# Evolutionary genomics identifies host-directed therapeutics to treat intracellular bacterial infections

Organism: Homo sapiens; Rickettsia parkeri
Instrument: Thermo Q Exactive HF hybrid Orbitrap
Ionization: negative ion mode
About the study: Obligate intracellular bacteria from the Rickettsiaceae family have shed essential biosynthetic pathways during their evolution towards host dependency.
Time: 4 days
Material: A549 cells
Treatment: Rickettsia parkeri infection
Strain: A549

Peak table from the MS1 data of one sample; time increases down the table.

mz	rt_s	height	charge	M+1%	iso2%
638.5739	442	1.0e6	-	-	-
882.6631	442	4.0e5	-	-	-
717.5682	442	3.3e5	-	-	-
797.6489	442	3.0e5	-	-	-
1131.7643	442	2.8e5	1	78	-
393.2844	442	2.1e5	-	-	-
840.5756	442	2.0e5	-	-	-
808.6662	442	1.6e6	1	64	17
851.6740	442	1.6e6	1	51	15
742.5765	442	1.2e6	-	-	-
806.6080	442	8.3e5	-	-	-
339.1997	442	6.7e5	1	21	-
1590.2665	442	5.8e5	1	89	59
768.5926	442	5.6e5	1	59	-
635.5749	442	5.4e5	-	-	-
661.5916	442	5.2e5	1	60	-
592.5680	442	3.0e5	-	-	-
693.6236	442	3.0e5	-	-	-
669.5802	442	3.0e5	-	-	-
1582.2597	442	2.9e5	1	135	67
1564.2535	442	2.8e5	1	77	-
673.4820	442	2.6e5	-	-	-
843.5953	442	2.2e5	-	-	-
628.5452	442	9.4e5	1	52	36
819.6354	442	7.3e5	1	78	43
782.6514	442	6.0e5	1	64	-
952.7036	442	5.4e5	-	-	-
854.4313	442	4.5e5	1	33	-
929.6986	442	2.7e5	-	-	-
1595.2788	442	2.5e5	1	76	-
863.5989	442	2.3e5	-	-	-
808.6182	442	2.1e5	-	-	-
744.5877	442	2.0e5	-	-	-
1587.2756	442	1.9e5	-	-	-
800.6099	443	1.3e6	-	-	-
639.5743	443	5.5e5	1	31	-
685.5748	443	4.5e5	-	-	-
840.4155	443	3.2e5	-	-	-
857.4053	443	6.4e5	1	39	-
922.6611	443	4.1e5	1	47	-
938.6882	444	3.7e5	-	-	-
818.6304	444	1.4e6	-	-	-
862.5964	444	4.8e5	-	-	-
939.6853	444	4.3e5	1	46	-
924.6747	444	3.9e5	-	-	-
301.7959	444	3.3e5	-	-	-
792.5928	444	2.6e5	-	-	-
930.6219	444	2.1e5	-	-	-
779.3941	445	2.6e5	-	-	-
686.5742	445	2.1e5	-	-	-
896.6403	445	1.9e5	-	-	-
636.5958	445	4.8e5	1	44	-
516.4090	445	4.7e5	1	38	-
953.7015	445	6.1e5	-	-	-
622.5788	445	4.3e5	-	-	-
807.6116	445	4.2e5	-	-	-
694.3958	445	4.0e5	-	-	-
762.4050	445	2.1e5	-	-	-
745.6116	446	1.9e5	-	-	-
872.6395	447	4.7e5	1	67	87
897.6786	447	3.3e5	-	-	-
801.6127	447	3.2e5	-	-	-
954.7028	447	2.8e5	-	-	-
967.7117	447	2.1e5	-	-	-
644.5996	447	9.7e5	1	47	12
804.5824	447	6.9e5	1	55	-
862.6673	447	5.3e5	-	-	-
785.6488	447	4.2e5	-	-	-
776.3983	447	3.9e5	1	36	-
894.7074	447	3.6e5	1	55	-
734.6341	447	2.2e5	-	-	-
728.6325	448	1.4e6	1	48	-
758.5930	448	1.3e6	1	42	15
691.5547	448	1.2e6	-	-	-
1210.8057	448	8.7e5	1	61	28
941.6973	448	8.0e5	1	51	17
880.6075	448	5.5e5	1	48	16
824.4207	448	3.8e5	1	45	-
835.6506	448	2.8e5	1	71	-
841.4111	448	2.3e5	-	-	-
1150.7829	448	2.2e5	1	72	-
1196.7915	448	2.1e5	1	84	-
866.5909	448	2.1e5	1	63	-
762.6268	448	1.8e5	1	58	-
687.6062	448	1.7e6	1	51	13
825.6227	448	1.0e6	1	28	9
683.5817	448	6.3e5	-	-	-
677.5373	448	4.7e5	1	47	-
784.6153	448	4.4e5	1	26	22
702.6168	448	3.5e5	1	30	-
860.6428	448	3.3e5	-	-	-
838.4365	448	3.3e5	1	40	-
223.0280	448	3.0e5	-	-	-
732.5782	448	2.9e5	-	-	-
720.6164	448	2.7e5	1	50	-
313.0787	448	1.9e5	-	-	-
1057.7491	449	7.2e5	1	67	-
863.6715	449	2.9e5	-	-	-
786.6550	449	2.3e5	-	-	-
737.6076	449	2.0e5	-	-	-
783.6120	449	6.3e5	-	-	-
684.5712	449	5.5e5	-	-	-
824.6638	449	5.0e5	-	-	-
862.7063	449	2.2e5	-	-	-
966.6858	449	1.9e5	-	-	-
762.5885	449	1.8e5	-	-	-
239.0594	449	1.8e5	-	-	-
711.5904	450	1.5e6	1	45	-
871.6642	450	9.2e5	-	-	-
870.6634	450	8.4e5	-	-	-
648.5941	450	4.8e5	1	39	-
888.6669	450	4.2e5	-	-	-
723.3746	450	4.1e5	1	24	-
694.6003	450	3.8e5	-	-	-
904.6824	450	2.3e5	-	-	-
896.6793	450	2.0e5	-	-	-
559.3478	451	2.1e5	-	-	-
1059.7583	451	2.0e5	-	-	-
732.6232	451	2.0e5	-	-	-
914.6869	452	3.6e5	-	-	-
715.5537	452	5.2e5	1	64	-
834.6619	453	1.3e6	1	53	14
729.5695	453	7.6e5	-	-	-
954.6869	453	5.6e5	1	55	-
896.6980	453	4.6e5	1	49	-
940.6671	453	4.3e5	1	53	-
732.5438	453	3.8e5	1	55	23
926.6513	453	2.8e5	1	39	-
830.6071	453	2.3e5	1	48	-
972.6475	453	1.8e5	1	69	-
780.5952	453	1.7e6	-	-	-
848.6394	453	1.5e6	1	57	69
820.6457	453	1.1e6	1	49	12
806.6095	453	6.9e5	1	66	-
1083.7646	453	6.4e5	1	60	24
712.5572	453	3.4e5	1	46	-
815.6625	453	2.9e5	1	47	-
885.4373	453	1.8e5	1	56	-
711.5578	453	3.5e5	-	-	-
1220.8259	453	3.2e5	1	78	31
697.5429	453	2.3e5	1	62	-
781.5986	454	9.0e5	-	-	-
971.7076	454	5.5e5	1	68	30
832.6226	454	3.2e5	-	-	-
786.4609	454	2.0e5	1	68	-
957.6914	455	5.3e5	1	60	-
892.6724	455	4.3e5	1	69	-
885.7117	455	5.3e5	-	-	-
437.4366	455	2.7e5	-	-	-
865.6580	455	2.5e5	-	-	-
647.5270	455	2.3e5	-	-	-
733.6117	456	7.1e5	-	-	-
794.6094	456	2.3e5	-	-	-
1034.7484	456	1.8e5	-	-	-
826.4008	456	1.8e5	1	57	-
1048.7535	456	3.9e5	1	66	-
1134.7833	456	3.6e5	1	64	-
1277.8170	456	2.0e5	1	40	-
637.5900	457	1.2e6	1	43	9
1180.7954	457	8.3e5	1	66	24
644.5992	457	5.7e5	-	-	-
661.5429	457	4.6e5	-	-	-
657.5811	457	4.0e5	1	44	-
870.7064	457	3.5e5	-	-	-
683.5947	457	3.0e5	-	-	-
687.6062	457	1.4e6	1	37	11
651.6058	457	1.3e6	1	45	-
728.6301	457	1.3e6	1	45	21
804.5825	457	6.4e5	1	58	-
843.6605	457	6.2e5	-	-	-
713.6046	457	4.0e5	1	44	-
634.5902	457	3.6e5	1	51	-
661.5904	457	2.0e5	-	-	-
928.6629	457	5.4e5	1	58	-
627.5589	457	3.4e5	1	59	37
1276.8133	457	3.0e5	-	-	-
301.7960	457	2.2e5	-	-	-
691.5542	458	1.6e6	1	53	-
688.5541	458	1.1e6	1	48	8
708.5469	458	8.8e5	1	53	15
942.6789	458	5.6e5	1	72	25
682.5285	458	5.5e5	1	46	-
681.5259	458	4.4e5	-	-	-
899.7008	458	3.6e5	1	33	-
844.6910	458	2.6e5	-	-	-
886.6922	458	1.7e6	1	55	-
863.6474	458	4.7e5	1	47	-
896.6779	458	3.7e5	-	-	-
968.6973	458	1.9e5	1	55	-
664.5896	459	3.6e5	1	59	-
655.5100	459	2.0e5	1	48	-
730.5787	459	4.2e5	-	-	-
734.6131	459	3.7e5	-	-	-
734.5597	459	2.2e5	-	-	-
898.6995	460	5.4e5	-	-	-
394.2630	460	5.0e5	1	30	-
684.5711	460	4.1e5	1	50	39
885.6784	460	4.1e5	-	-	-
912.7098	460	3.1e5	-	-	-
849.6262	460	2.4e5	-	-	-
648.5943	460	2.2e5	-	-	-
711.5907	460	1.3e6	1	48	-
678.6056	460	1.3e6	-	-	-
910.6937	460	5.7e5	1	56	-
839.5994	460	4.7e5	-	-	-
725.6478	460	3.4e5	-	-	-
680.5532	460	2.8e5	-	-	-
984.7391	460	2.6e5	-	-	-
781.5695	460	2.0e5	-	-	-
960.7442	460	1.9e5	1	60	-
696.5986	461	1.6e6	1	20	-
508.3499	461	4.4e5	1	37	-
841.5704	461	2.4e5	-	-	-
845.6104	461	2.1e5	-	-	-
668.5776	461	9.7e5	-	-	-
880.6815	461	9.2e5	1	54	-
866.6653	461	6.7e5	1	51	-
702.6094	461	2.5e5	1	41	-
824.5805	461	2.2e5	1	65	-
783.3690	461	2.1e5	1	41	-
838.5958	461	8.2e5	-	-	-
367.2441	461	2.9e5	-	-	-
819.5914	461	2.4e5	1	50	-
632.5991	461	2.2e5	-	-	-
792.5828	461	2.2e5	1	73	-
864.6111	461	2.2e5	1	66	-
796.5775	462	2.8e5	1	53	-
859.6590	462	1.0e6	-	-	-
832.6480	462	5.5e5	1	51	52
780.5655	462	3.6e5	-	-	-
952.7036	462	3.3e5	-	-	-
848.6986	462	3.0e5	-	-	-
964.7040	462	1.9e5	1	67	-
692.6213	463	1.7e6	1	54	-
669.5803	463	1.4e6	1	52	-
882.7077	463	9.0e5	1	53	14
679.6057	463	7.7e5	1	31	16
812.6191	463	7.1e5	1	51	14
675.6069	463	6.1e5	1	38	-
938.6890	463	3.3e5	1	71	-
847.6968	463	3.3e5	-	-	-
786.6023	463	3.1e5	1	55	-
862.6384	463	2.3e5	-	-	-
721.6341	463	2.2e5	-	-	-
864.6739	463	2.0e5	-	-	-
981.7284	463	6.0e5	1	56	73
716.6318	463	4.2e5	1	46	-
746.5956	463	2.9e5	1	50	-
642.5612	463	2.2e5	1	49	-
806.6081	464	9.6e5	1	66	-
842.6744	464	9.2e5	1	52	-
1009.7494	464	6.6e5	-	-	-
967.7120	464	4.9e5	1	74	23
675.5721	464	3.3e5	-	-	-
953.7020	464	2.7e5	-	-	-
1598.3028	464	1.9e5	-	-	-
888.7167	464	1.1e6	1	55	16
720.6271	464	8.7e5	-	-	-
750.5877	464	6.8e5	1	35	-
666.6054	464	5.5e5	1	56	-
836.6192	464	3.7e5	-	-	-
825.6805	464	3.1e5	-	-	-
796.6665	464	2.9e5	1	68	-
839.6755	464	2.3e5	1	47	-
984.6895	464	1.8e5	-	-	-
721.6103	465	4.1e5	-	-	-
652.5886	465	3.7e5	1	45	-
1597.2985	465	1.9e5	-	-	-
1571.2824	465	1.9e5	1	127	88
712.6098	465	1.8e5	-	-	-
708.5444	465	1.6e6	1	48	-
837.6229	465	2.3e5	-	-	-
972.7354	465	1.8e5	-	-	-
958.6804	465	1.8e5	-	-	-
1010.7539	466	5.2e5	1	38	-
719.6395	466	3.6e5	-	-	-
674.6096	466	2.6e5	-	-	-
670.5431	466	2.1e5	-	-	-
359.1534	466	2.1e5	-	-	-
903.6897	466	1.3e6	-	-	-
1032.7579	466	7.6e5	1	65	-
673.5423	466	6.1e5	1	49	-
718.5728	466	5.7e5	1	25	-
1018.7436	466	3.0e5	1	56	-
595.5425	466	2.1e5	-	-	-
749.6515	466	2.0e5	-	-	-
687.5581	467	9.1e5	-	-	-
637.5429	467	3.8e5	1	56	-
1036.7698	467	2.8e5	-	-	-
413.2910	467	2.3e5	-	-	-
715.5727	467	2.0e5	-	-	-
749.5761	467	1.9e5	-	-	-
710.5489	467	1.8e5	-	-	-
862.7021	467	1.5e6	1	18	-
888.6705	467	1.4e6	-	-	-
876.6803	467	1.3e6	1	68	21
731.5853	467	9.7e5	1	64	18
704.6206	467	7.2e5	-	-	-
801.6701	467	4.6e5	-	-	-
706.6311	467	4.3e5	-	-	-
873.6082	467	3.7e5	1	51	-
957.7191	467	3.7e5	-	-	-
623.5740	467	3.4e5	1	45	-
683.5227	467	2.6e5	-	-	-
689.6263	467	2.0e5	-	-	-
1574.3008	467	1.9e5	-	-	-
717.5686	468	9.4e5	-	-	-
759.6108	468	8.4e5	1	37	-
849.6652	468	7.8e5	1	46	37
718.6369	468	7.5e5	-	-	-
338.1974	468	2.8e5	-	-	-
735.5610	468	2.0e5	-	-	-
623.5262	468	1.9e5	-	-	-
301.7902	468	6.9e5	-	-	-
681.5247	468	5.7e5	-	-	-
748.6490	468	4.8e5	-	-	-
228.0696	468	4.0e5	-	-	-
734.6325	468	3.0e5	1	57	-
663.5600	468	1.7e5	-	-	-
805.4534	469	2.9e5	-	-	-
882.4618	469	2.6e5	-	-	-
868.4466	469	2.4e5	1	44	-
707.6392	469	2.8e5	-	-	-
897.7197	469	2.7e5	-	-	-
877.7244	469	2.6e5	-	-	-
730.4128	469	5.3e5	1	48	-
714.5695	469	4.4e5	-	-	-
904.6942	469	3.8e5	-	-	-
1023.7001	469	2.4e5	-	-	-
859.7900	469	2.4e5	-	-	-
676.6096	469	2.3e5	-	-	-
244.0645	470	2.0e5	-	-	-
750.6258	470	1.8e5	-	-	-
787.4353	470	1.8e5	-	-	-
898.6977	470	9.0e5	-	-	-
784.6197	470	7.5e5	-	-	-
736.6102	470	4.2e5	1	58	-
852.6967	470	4.2e5	1	63	-
738.6264	470	3.1e5	1	61	-
805.6254	470	2.2e5	1	63	-
956.7954	470	1.9e5	1	88	-
581.5269	470	1.8e5	-	-	-
776.6034	471	1.1e6	1	56	-
804.4502	471	7.5e5	-	-	-
790.4348	471	6.9e5	1	50	-
696.5982	471	2.8e5	-	-	-
954.7215	471	1.1e6	-	-	-
964.7021	471	3.2e5	-	-	-
701.5882	471	3.0e5	-	-	-
672.4170	471	2.0e5	-	-	-
822.5940	471	1.9e5	-	-	-
1035.7656	472	4.3e5	-	-	-
950.7067	472	3.3e5	1	86	-
771.6459	472	2.5e5	1	61	-
979.7245	472	2.5e5	-	-	-
1121.8652	472	2.5e5	1	58	-
807.4247	472	2.2e5	-	-	-
657.5504	472	1.9e5	-	-	-
944.7080	472	2.7e5	-	-	-
1011.7079	472	2.2e5	-	-	-
221.9334	472	2.2e5	-	-	-
1111.9530	472	2.1e5	-	-	-
766.6687	472	2.0e5	-	-	-
1082.9191	473	2.2e5	1	87	-
639.5572	473	2.1e5	1	34	-
908.6824	473	2.0e5	-	-	-
869.6857	473	1.7e6	1	52	19
900.6775	473	9.2e5	1	53	-
966.6927	473	8.2e5	1	54	-
850.6332	473	6.2e5	1	74	-
927.6840	473	4.7e5	-	-	-
221.6758	473	4.3e5	1	26	-
221.6828	473	3.6e5	-	-	-
938.6974	473	3.3e5	1	66	-
785.6252	473	3.1e5	-	-	-
477.4678	473	3.0e5	-	-	-
683.5683	473	2.6e5	-	-	-
943.7178	473	2.5e5	-	-	-
937.7053	473	2.5e5	-	-	-
557.4943	473	2.0e5	-	-	-
885.6670	473	2.0e5	-	-	-
1138.8555	473	1.9e5	1	90	-
669.5544	473	1.8e5	-	-	-
986.6619	473	1.4e6	1	61	26
742.6577	473	4.0e5	1	53	-
984.6778	473	3.1e5	1	57	-
1120.8618	473	3.0e5	-	-	-
1037.6938	473	2.7e5	-	-	-
221.9266	473	2.5e5	-	-	-
1110.9497	473	2.3e5	-	-	-
222.4195	473	2.2e5	-	-	-
222.4262	473	2.0e5	-	-	-
662.4395	473	2.0e5	-	-	-
954.6862	474	1.6e6	1	59	-
1050.7079	474	4.0e5	-	-	-
1092.8353	474	2.1e5	-	-	-
779.6167	474	2.0e5	-	-	-
745.6326	474	9.9e5	-	-	-
971.6739	474	3.7e5	1	57	-
641.5363	474	2.4e5	1	65	-
